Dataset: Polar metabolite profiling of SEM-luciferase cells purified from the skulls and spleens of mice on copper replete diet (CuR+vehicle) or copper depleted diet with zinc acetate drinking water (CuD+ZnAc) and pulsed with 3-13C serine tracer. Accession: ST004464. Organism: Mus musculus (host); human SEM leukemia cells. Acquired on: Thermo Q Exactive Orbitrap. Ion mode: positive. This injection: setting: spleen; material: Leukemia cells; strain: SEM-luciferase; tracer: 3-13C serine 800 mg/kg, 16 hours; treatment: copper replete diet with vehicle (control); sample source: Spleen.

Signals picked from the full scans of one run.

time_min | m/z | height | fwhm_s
8.11 | 633.035 | 2.1e5 | 23
8.11 | 508.021 | 2.0e5 | 26
8.11 | 141.065 | 2.0e5 | 24
8.11 | 73.790 | 1.8e5 | 8
8.11 | 190.034 | 1.8e5 | 38
8.11 | 266.079 | 1.7e5 | 28
8.11 | 650.434 | 1.5e5 | 90
8.11 | 73.789 | 1.4e5 | 10
8.11 | 260.069 | 1.4e5 | 9
8.11 | 235.908 | 1.3e5 | 9
8.11 | 758.051 | 1.3e5 | 18
8.11 | 391.067 | 1.2e5 | 10
8.11 | 91.713 | 1.1e5 | 7
8.11 | 233.910 | 1.1e5 | 13
8.13 | 126.026 | 4.6e5 | 17
8.13 | 126.018 | 4.4e5 | 9
8.13 | 773.045 | 4.0e5 | 13
8.13 | 750.375 | 3.0e5 | 16
8.13 | 543.942 | 2.6e5 | 18
8.13 | 200.024 | 2.2e5 | 31
8.13 | 313.131 | 1.9e5 | 63
8.13 | 126.015 | 1.8e5 | 18
8.13 | 156.028 | 1.8e5 | 30
8.13 | 775.042 | 1.7e5 | 9
8.13 | 173.055 | 1.3e5 | 16
8.15 | 206.064 | 4.6e5 | 31
8.15 | 332.548 | 4.0e5 | 10
8.15 | 521.961 | 3.0e5 | 15
8.15 | 322.063 | 2.8e5 | 17
8.15 | 131.046 | 2.6e5 | 23
8.15 | 391.028 | 2.5e5 | 32
8.15 | 337.017 | 1.6e5 | 25
8.15 | 476.041 | 1.5e5 | 11
8.15 | 225.068 | 1.4e5 | 31
8.15 | 611.053 | 1.4e5 | 9
8.17 | 166.070 | 5.6e5 | 32
8.17 | 552.066 | 5.6e5 | 11
8.17 | 147.081 | 5.0e5 | 24
8.17 | 324.079 | 4.6e5 | 21
8.17 | 130.044 | 4.4e5 | 9
